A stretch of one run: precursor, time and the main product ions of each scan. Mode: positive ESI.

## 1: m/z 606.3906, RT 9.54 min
mz = 133.0906, height = 4
mz = 177.1083, height = 7
mz = 252.2389, height = 5
mz = 289.2419, height = 6
mz = 297.2143, height = 6
mz = 301.0740, height = 5
mz = 325.2691, height = 7
mz = 333.1678, height = 6
mz = 335.2736, height = 5
mz = 341.1969, height = 6
mz = 355.0728, height = 6
mz = 543.3488, height = 6
mz = 544.3716, height = 4
mz = 590.3046, height = 7
mz = 595.4003, height = 4
mz = 596.4096, height = 6
mz = 603.3856, height = 5
mz = 603.4490, height = 32
mz = 603.5266, height = 6
mz = 603.9277, height = 17
mz = 604.4056, height = 34
mz = 606.3922, height = 100

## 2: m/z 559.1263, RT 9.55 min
mz = 175.1320, height = 2
mz = 207.0330, height = 2
mz = 223.0603, height = 4
mz = 224.0612, height = 3
mz = 225.0451, height = 3
mz = 226.0516, height = 2
mz = 227.0414, height = 2
mz = 228.0399, height = 2
mz = 268.9989, height = 3
mz = 287.0093, height = 3
mz = 297.0836, height = 2
mz = 301.0591, height = 3
mz = 331.2472, height = 2
mz = 355.0711, height = 2
mz = 356.0652, height = 2
mz = 357.0677, height = 3
mz = 358.0698, height = 2
mz = 371.1035, height = 3
mz = 372.1012, height = 5
mz = 373.0993, height = 5
mz = 374.1006, height = 4
mz = 559.1316, height = 100

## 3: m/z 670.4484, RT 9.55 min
mz = 117.0903, height = 7
mz = 132.1023, height = 5
mz = 133.0882, height = 5
mz = 175.1318, height = 5
mz = 184.0740, height = 16
mz = 185.0713, height = 10
mz = 186.1164, height = 7
mz = 229.1485, height = 5
mz = 233.1732, height = 6
mz = 264.1720, height = 5
mz = 291.2274, height = 9
mz = 302.7047, height = 7
mz = 313.2299, height = 5
mz = 361.2113, height = 5
mz = 371.2486, height = 6
mz = 422.8695, height = 7
mz = 659.9680, height = 7
mz = 667.9727, height = 17
mz = 668.3480, height = 8
mz = 668.4753, height = 19
mz = 668.5864, height = 8
mz = 670.4536, height = 100

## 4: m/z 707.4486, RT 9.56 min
mz = 124.9957, height = 8
mz = 133.0894, height = 10
mz = 184.0745, height = 97
mz = 184.1302, height = 9
mz = 185.0759, height = 9
mz = 186.0811, height = 8
mz = 237.2281, height = 7
mz = 288.1932, height = 7
mz = 291.2163, height = 8
mz = 311.2977, height = 11
mz = 314.0019, height = 16
mz = 380.3656, height = 10
mz = 411.2825, height = 7
mz = 430.2874, height = 15
mz = 630.9368, height = 9
mz = 646.4423, height = 28
mz = 704.5020, height = 9
mz = 704.5662, height = 11
mz = 704.9755, height = 19
mz = 705.3832, height = 9
mz = 705.4669, height = 10
mz = 707.4546, height = 100

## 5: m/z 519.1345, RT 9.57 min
mz = 147.0636, height = 14
mz = 149.0460, height = 23
mz = 150.0468, height = 8
mz = 167.0567, height = 12
mz = 225.0440, height = 19
mz = 281.0506, height = 42
mz = 282.0521, height = 15
mz = 283.0321, height = 10
mz = 283.2623, height = 8
mz = 299.0604, height = 100
mz = 300.0615, height = 25
mz = 301.0581, height = 9
mz = 344.9785, height = 11
mz = 346.9728, height = 8
mz = 359.0280, height = 8
mz = 404.2100, height = 9
mz = 415.0360, height = 23
mz = 417.0316, height = 8
mz = 503.1083, height = 18
mz = 516.3322, height = 38
mz = 516.3904, height = 11
mz = 517.3331, height = 25

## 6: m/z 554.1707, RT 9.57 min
mz = 207.0338, height = 21
mz = 223.0641, height = 58
mz = 224.0648, height = 14
mz = 225.0438, height = 42
mz = 226.0454, height = 11
mz = 266.9992, height = 14
mz = 281.0509, height = 25
mz = 282.0516, height = 6
mz = 283.0392, height = 7
mz = 285.0104, height = 21
mz = 286.0114, height = 5
mz = 287.0075, height = 5
mz = 297.0819, height = 19
mz = 299.0618, height = 35
mz = 300.0642, height = 10
mz = 301.0594, height = 7
mz = 355.0710, height = 42
mz = 356.0695, height = 14
mz = 357.0671, height = 9
mz = 371.1026, height = 100
mz = 372.1019, height = 36
mz = 373.0981, height = 19

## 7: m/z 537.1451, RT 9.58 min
mz = 207.0316, height = 19
mz = 223.0642, height = 77
mz = 224.0658, height = 15
mz = 225.0433, height = 47
mz = 226.0453, height = 7
mz = 267.0000, height = 29
mz = 267.9973, height = 9
mz = 281.0513, height = 25
mz = 285.0100, height = 49
mz = 286.0107, height = 11
mz = 287.0076, height = 8
mz = 297.0804, height = 11
mz = 299.0623, height = 46
mz = 300.0645, height = 11
mz = 301.0597, height = 9
mz = 355.0707, height = 76
mz = 356.0700, height = 35
mz = 357.0673, height = 19
mz = 371.1020, height = 100
mz = 372.1026, height = 43
mz = 373.0983, height = 25
mz = 374.1010, height = 10

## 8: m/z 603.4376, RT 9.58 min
mz = 175.1292, height = 8
mz = 178.1026, height = 8
mz = 181.7896, height = 8
mz = 184.0706, height = 6
mz = 210.0630, height = 8
mz = 246.1529, height = 12
mz = 273.2176, height = 8
mz = 274.1400, height = 7
mz = 292.1492, height = 5
mz = 311.2937, height = 6
mz = 339.2966, height = 6
mz = 370.1924, height = 8
mz = 390.6858, height = 9
mz = 426.2593, height = 5
mz = 439.8366, height = 8
mz = 482.3301, height = 6
mz = 542.3471, height = 11
mz = 600.5094, height = 8
mz = 601.4285, height = 13
mz = 603.4424, height = 100

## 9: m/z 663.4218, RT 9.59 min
mz = 115.0927, height = 6
mz = 117.0932, height = 10
mz = 125.0020, height = 8
mz = 175.1324, height = 6
mz = 177.1257, height = 8
mz = 184.0750, height = 100
mz = 185.0722, height = 9
mz = 196.0817, height = 6
mz = 215.1474, height = 12
mz = 254.1349, height = 6
mz = 273.1888, height = 8
mz = 331.2211, height = 5
mz = 333.1664, height = 6
mz = 337.0999, height = 7
mz = 510.3299, height = 6
mz = 586.7631, height = 6
mz = 607.4283, height = 6
mz = 660.4820, height = 6
mz = 660.9559, height = 10
mz = 661.4526, height = 19
mz = 661.4951, height = 12
mz = 663.4311, height = 63

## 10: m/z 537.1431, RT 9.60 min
mz = 207.0335, height = 20
mz = 223.0634, height = 59
mz = 224.0646, height = 24
mz = 225.0445, height = 51
mz = 226.0438, height = 19
mz = 266.9976, height = 27
mz = 267.9976, height = 11
mz = 281.0496, height = 20
mz = 282.0525, height = 10
mz = 283.0334, height = 12
mz = 285.0105, height = 55
mz = 286.0112, height = 15
mz = 297.0865, height = 18
mz = 299.0618, height = 50
mz = 300.0615, height = 12
mz = 301.0624, height = 14
mz = 355.0690, height = 66
mz = 356.0725, height = 28
mz = 357.0667, height = 19
mz = 371.1014, height = 100
mz = 372.1042, height = 49
mz = 373.0980, height = 26

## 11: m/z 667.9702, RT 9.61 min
mz = 87.0409, height = 10
mz = 105.0403, height = 9
mz = 117.0931, height = 21
mz = 157.1206, height = 12
mz = 184.0746, height = 100
mz = 185.0730, height = 23
mz = 233.1718, height = 21
mz = 234.1798, height = 15
mz = 273.1849, height = 18
mz = 291.7163, height = 11
mz = 301.8471, height = 10
mz = 302.2159, height = 25
mz = 337.0976, height = 11
mz = 361.2179, height = 9
mz = 391.7719, height = 11
mz = 539.2949, height = 9
mz = 607.4254, height = 9
mz = 663.9290, height = 12
mz = 664.4872, height = 51
mz = 664.9493, height = 17
mz = 665.4840, height = 79
mz = 667.9698, height = 34

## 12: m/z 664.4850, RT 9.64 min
mz = 124.9978, height = 6
mz = 135.9390, height = 6
mz = 166.0872, height = 6
mz = 184.0734, height = 100
mz = 185.0815, height = 18
mz = 186.1244, height = 6
mz = 244.1629, height = 7
mz = 254.1424, height = 5
mz = 333.1612, height = 8
mz = 337.1048, height = 9
mz = 357.2226, height = 5
mz = 365.2730, height = 5
mz = 389.2526, height = 7
mz = 413.2628, height = 5
mz = 418.7851, height = 7
mz = 447.2855, height = 5
mz = 502.4971, height = 6
mz = 634.4499, height = 5
mz = 659.9545, height = 6
mz = 662.4095, height = 8
mz = 662.4443, height = 10
mz = 664.4897, height = 74

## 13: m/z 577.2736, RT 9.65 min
mz = 133.1087, height = 7
mz = 146.0976, height = 7
mz = 184.0708, height = 8
mz = 203.1338, height = 5
mz = 221.1449, height = 6
mz = 311.2589, height = 5
mz = 324.2618, height = 10
mz = 339.2654, height = 5
mz = 345.1996, height = 7
mz = 353.2688, height = 6
mz = 373.2024, height = 7
mz = 383.2524, height = 7
mz = 423.2824, height = 4
mz = 440.2590, height = 5
mz = 465.1564, height = 8
mz = 521.2192, height = 9
mz = 536.0062, height = 8
mz = 575.2858, height = 6
mz = 575.3770, height = 19
mz = 577.2756, height = 100

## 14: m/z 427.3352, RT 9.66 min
mz = 169.1824, height = 9
mz = 184.0751, height = 13
mz = 222.1081, height = 5
mz = 233.1693, height = 9
mz = 237.9554, height = 8
mz = 301.1421, height = 6
mz = 367.3526, height = 9
mz = 385.2658, height = 7
mz = 425.2922, height = 12
mz = 427.3392, height = 100

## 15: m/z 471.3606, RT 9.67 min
mz = 98.1057, height = 7
mz = 108.0845, height = 7
mz = 121.9703, height = 5
mz = 199.1256, height = 6
mz = 221.1335, height = 5
mz = 223.2124, height = 6
mz = 227.2363, height = 7
mz = 233.1597, height = 7
mz = 249.2175, height = 6
mz = 259.2450, height = 6
mz = 462.7199, height = 7
mz = 468.3254, height = 5
mz = 468.4380, height = 5
mz = 469.2548, height = 8
mz = 469.3418, height = 16
mz = 469.3919, height = 7
mz = 471.3655, height = 100

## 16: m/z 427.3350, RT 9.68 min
mz = 115.0368, height = 11
mz = 145.0988, height = 5
mz = 184.0717, height = 7
mz = 287.2029, height = 6
mz = 294.9797, height = 8
mz = 295.9754, height = 5
mz = 385.2755, height = 6
mz = 409.2383, height = 11
mz = 425.3145, height = 6
mz = 427.3347, height = 100

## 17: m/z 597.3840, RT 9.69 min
mz = 126.8398, height = 6
mz = 144.0700, height = 6
mz = 151.1162, height = 5
mz = 155.0987, height = 5
mz = 173.1137, height = 7
mz = 184.0722, height = 5
mz = 195.1441, height = 6
mz = 204.1528, height = 10
mz = 303.1820, height = 6
mz = 305.1660, height = 8
mz = 349.1745, height = 5
mz = 379.7834, height = 7
mz = 461.7843, height = 7
mz = 542.3792, height = 6
mz = 586.4022, height = 10
mz = 586.8965, height = 7
mz = 587.4025, height = 5
mz = 594.3719, height = 5
mz = 594.9203, height = 13
mz = 595.3340, height = 8
mz = 595.4106, height = 16
mz = 597.3866, height = 100

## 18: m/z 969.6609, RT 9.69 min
mz = 184.0736, height = 18
mz = 185.0818, height = 6
mz = 186.0781, height = 10
mz = 204.0817, height = 4
mz = 339.2890, height = 6
mz = 544.3726, height = 8
mz = 725.9559, height = 7
mz = 965.7126, height = 12
mz = 966.7190, height = 6
mz = 967.7293, height = 8
mz = 969.6736, height = 100

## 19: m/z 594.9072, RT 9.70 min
mz = 117.0918, height = 69
mz = 143.0701, height = 73
mz = 144.0782, height = 66
mz = 179.1053, height = 65
mz = 188.1157, height = 80
mz = 237.0866, height = 53
mz = 278.1475, height = 67
mz = 297.2098, height = 53
mz = 305.2562, height = 51
mz = 311.2519, height = 60
mz = 333.1785, height = 72
mz = 343.2672, height = 53
mz = 347.2127, height = 69
mz = 365.2626, height = 60
mz = 401.1989, height = 59
mz = 431.2779, height = 67
mz = 584.4311, height = 56
mz = 587.4146, height = 91
mz = 591.3858, height = 65
mz = 592.3365, height = 100
mz = 592.4152, height = 79
mz = 594.9090, height = 95

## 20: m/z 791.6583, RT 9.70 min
mz = 125.0021, height = 7
mz = 135.1101, height = 11
mz = 163.1070, height = 7
mz = 168.0775, height = 52
mz = 182.1123, height = 5
mz = 184.0734, height = 100
mz = 185.0791, height = 13
mz = 227.1443, height = 6
mz = 233.1751, height = 5
mz = 275.1146, height = 5
mz = 304.1462, height = 5
mz = 349.6703, height = 6
mz = 481.2907, height = 7
mz = 505.3455, height = 9
mz = 606.5623, height = 7
mz = 773.6115, height = 7
mz = 787.5880, height = 5
mz = 788.0137, height = 5
mz = 788.5308, height = 5
mz = 788.6241, height = 9
mz = 789.5792, height = 14
mz = 791.6552, height = 45

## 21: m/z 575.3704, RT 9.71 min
mz = 118.0992, height = 6
mz = 133.1089, height = 6
mz = 155.0973, height = 4
mz = 177.1156, height = 6
mz = 184.0669, height = 5
mz = 210.1111, height = 4
mz = 298.1237, height = 6
mz = 308.2648, height = 4
mz = 337.1079, height = 7
mz = 339.3019, height = 5
mz = 349.1970, height = 5
mz = 360.3339, height = 7
mz = 379.2856, height = 5
mz = 564.3799, height = 5
mz = 564.8735, height = 6
mz = 565.3743, height = 5
mz = 572.4120, height = 5
mz = 572.5327, height = 7
mz = 572.8943, height = 8
mz = 573.3420, height = 4
mz = 573.4096, height = 18
mz = 575.3745, height = 100

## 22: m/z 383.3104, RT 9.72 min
mz = 103.0514, height = 7
mz = 121.0963, height = 11
mz = 338.3475, height = 5
mz = 365.3146, height = 5
mz = 381.1287, height = 4
mz = 381.2351, height = 4
mz = 381.2946, height = 15
mz = 383.3131, height = 100

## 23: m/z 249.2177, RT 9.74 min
mz = 47.0360, height = 87
mz = 107.0822, height = 75
mz = 121.1074, height = 68
mz = 123.0810, height = 79
mz = 123.1185, height = 79
mz = 125.0972, height = 87
mz = 136.0840, height = 68
mz = 137.0963, height = 85
mz = 151.1104, height = 79
mz = 151.1442, height = 62
mz = 159.0787, height = 85
mz = 179.1422, height = 84
mz = 185.0788, height = 85
mz = 223.0388, height = 87
mz = 233.1059, height = 85
mz = 233.2281, height = 57
mz = 236.8649, height = 100
mz = 247.2055, height = 96

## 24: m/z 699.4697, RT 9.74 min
mz = 137.1086, height = 8
mz = 175.1314, height = 16
mz = 184.0774, height = 14
mz = 204.0947, height = 7
mz = 284.2123, height = 6
mz = 291.2072, height = 12
mz = 331.2391, height = 7
mz = 337.1106, height = 10
mz = 338.1113, height = 6
mz = 350.2365, height = 8
mz = 365.1295, height = 6
mz = 385.2586, height = 7
mz = 387.1944, height = 6
mz = 466.3030, height = 7
mz = 563.5095, height = 12
mz = 641.4615, height = 8
mz = 670.4632, height = 8
mz = 688.4621, height = 9
mz = 696.9962, height = 20
mz = 697.3918, height = 6
mz = 697.5026, height = 9
mz = 699.4749, height = 100

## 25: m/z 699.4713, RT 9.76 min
mz = 117.0914, height = 7
mz = 138.0178, height = 5
mz = 175.1315, height = 9
mz = 184.0766, height = 11
mz = 191.7696, height = 6
mz = 208.1823, height = 5
mz = 226.1652, height = 5
mz = 264.2072, height = 5
mz = 274.1062, height = 6
mz = 290.2541, height = 5
mz = 311.2556, height = 5
mz = 334.1674, height = 7
mz = 337.1003, height = 11
mz = 365.1950, height = 6
mz = 437.3047, height = 7
mz = 467.3404, height = 5
mz = 566.4199, height = 7
mz = 696.4269, height = 6
mz = 697.0001, height = 22
mz = 697.4140, height = 5
mz = 697.5009, height = 14
mz = 699.4740, height = 100

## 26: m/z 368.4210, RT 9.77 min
mz = 177.1645, height = 73
mz = 212.0279, height = 70
mz = 274.2497, height = 48
mz = 333.2789, height = 81
mz = 334.2910, height = 81
mz = 366.1381, height = 100

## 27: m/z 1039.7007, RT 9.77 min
mz = 133.0899, height = 7
mz = 184.0786, height = 6
mz = 277.1968, height = 9
mz = 288.1471, height = 8
mz = 369.6858, height = 9
mz = 432.2188, height = 8
mz = 456.2504, height = 8
mz = 1035.7478, height = 8
mz = 1039.7115, height = 100

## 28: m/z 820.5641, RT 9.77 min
mz = 104.1076, height = 5
mz = 112.0323, height = 4
mz = 168.0795, height = 3
mz = 174.1333, height = 5
mz = 177.1142, height = 4
mz = 184.0745, height = 100
mz = 185.0746, height = 19
mz = 195.1055, height = 4
mz = 204.0837, height = 4
mz = 389.1664, height = 4
mz = 459.3062, height = 3
mz = 744.9796, height = 4
mz = 801.6176, height = 4
mz = 816.5396, height = 8
mz = 816.8438, height = 4
mz = 817.4145, height = 5
mz = 817.6938, height = 5
mz = 818.0379, height = 4
mz = 818.5167, height = 3
mz = 818.5930, height = 6
mz = 818.6706, height = 6
mz = 820.5682, height = 26

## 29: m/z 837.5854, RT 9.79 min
mz = 131.1268, height = 8
mz = 168.0758, height = 6
mz = 184.0731, height = 81
mz = 185.0756, height = 16
mz = 244.1805, height = 8
mz = 282.2891, height = 8
mz = 294.1934, height = 9
mz = 298.1679, height = 8
mz = 477.3088, height = 6
mz = 585.3566, height = 8
mz = 623.4004, height = 5
mz = 808.4764, height = 6
mz = 823.5069, height = 8
mz = 833.6479, height = 7
mz = 834.5496, height = 9
mz = 834.6272, height = 15
mz = 834.6931, height = 8
mz = 835.6064, height = 12
mz = 835.6870, height = 16
mz = 837.5888, height = 100

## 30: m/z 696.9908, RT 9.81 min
mz = 111.0786, height = 21
mz = 117.0936, height = 17
mz = 157.1198, height = 17
mz = 184.0716, height = 75
mz = 224.1985, height = 20
mz = 244.1652, height = 20
mz = 273.1837, height = 15
mz = 291.2195, height = 34
mz = 331.2265, height = 24
mz = 333.1643, height = 26
mz = 335.2643, height = 17
mz = 337.1164, height = 31
mz = 357.2789, height = 23
mz = 365.1441, height = 16
mz = 389.2505, height = 24
mz = 447.2940, height = 15
mz = 563.3646, height = 24
mz = 688.4894, height = 30
mz = 688.9821, height = 33
mz = 693.5322, height = 33
mz = 694.5095, height = 32
mz = 696.9992, height = 100

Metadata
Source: Tunicata
Mass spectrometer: Bruker Maxis qTOF
Study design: Extracts of South African tunicates were profiled by LC-MS/MS for molecular networking. The runs are individual collected specimens with no designed comparison.
Preparation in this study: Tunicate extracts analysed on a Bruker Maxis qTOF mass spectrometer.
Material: tunicate extract
Setting: South Africa marine collection
Method: Bruker Maxis qTOF
Data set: South African Tunicate Collection
